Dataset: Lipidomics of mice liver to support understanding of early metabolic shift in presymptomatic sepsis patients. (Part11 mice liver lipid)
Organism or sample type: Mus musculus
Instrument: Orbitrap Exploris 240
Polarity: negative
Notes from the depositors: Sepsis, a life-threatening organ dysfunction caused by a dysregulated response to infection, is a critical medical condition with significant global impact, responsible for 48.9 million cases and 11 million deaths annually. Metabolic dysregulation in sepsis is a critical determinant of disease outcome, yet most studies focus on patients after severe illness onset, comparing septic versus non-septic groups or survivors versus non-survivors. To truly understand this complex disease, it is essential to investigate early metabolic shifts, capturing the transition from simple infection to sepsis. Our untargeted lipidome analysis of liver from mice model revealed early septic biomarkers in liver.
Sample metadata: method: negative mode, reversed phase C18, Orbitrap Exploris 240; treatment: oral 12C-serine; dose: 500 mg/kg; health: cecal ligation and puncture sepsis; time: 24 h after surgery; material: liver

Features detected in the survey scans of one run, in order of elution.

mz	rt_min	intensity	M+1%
641.378	1.40	7.6e4	30
550.245	1.40	7.0e4	-
634.197	1.40	6.4e4	-
627.067	1.40	6.2e4	-
780.179	1.40	5.1e4	-
596.010	1.41	2.1e5	49
585.981	1.41	1.4e5	-
606.039	1.41	1.2e5	-
587.978	1.41	1.2e5	45
592.362	1.41	9.8e4	45
295.228	1.41	7.8e4	-
246.965	1.41	7.5e4	-
510.237	1.41	5.7e4	-
802.164	1.41	5.0e4	-
599.320	1.45	2.4e5	26
678.978	1.48	2.7e5	23
524.299	1.48	2.3e5	31
608.252	1.48	2.1e5	25
546.281	1.48	2.1e5	35
676.239	1.48	1.0e5	27
594.263	1.48	8.9e4	26
677.981	1.48	5.8e4	-
692.205	1.48	5.7e4	-
614.269	1.48	5.3e4	-
417.207	1.49	1.3e5	-
467.189	1.49	5.8e4	-
426.103	1.50	2.7e5	23
563.033	1.50	1.7e5	40
462.080	1.50	1.3e5	18
489.209	1.50	5.4e4	-
212.911	1.53	7.1e4	-
554.346	1.59	8.0e4	24
504.309	1.59	7.8e4	-
436.283	1.60	7.7e4	-
255.770	1.60	5.0e4	-
219.175	1.65	1.7e5	15
478.134	1.65	5.7e4	-
466.294	1.66	1.2e5	29
234.761	1.66	6.7e4	-
232.764	1.67	9.0e4	-
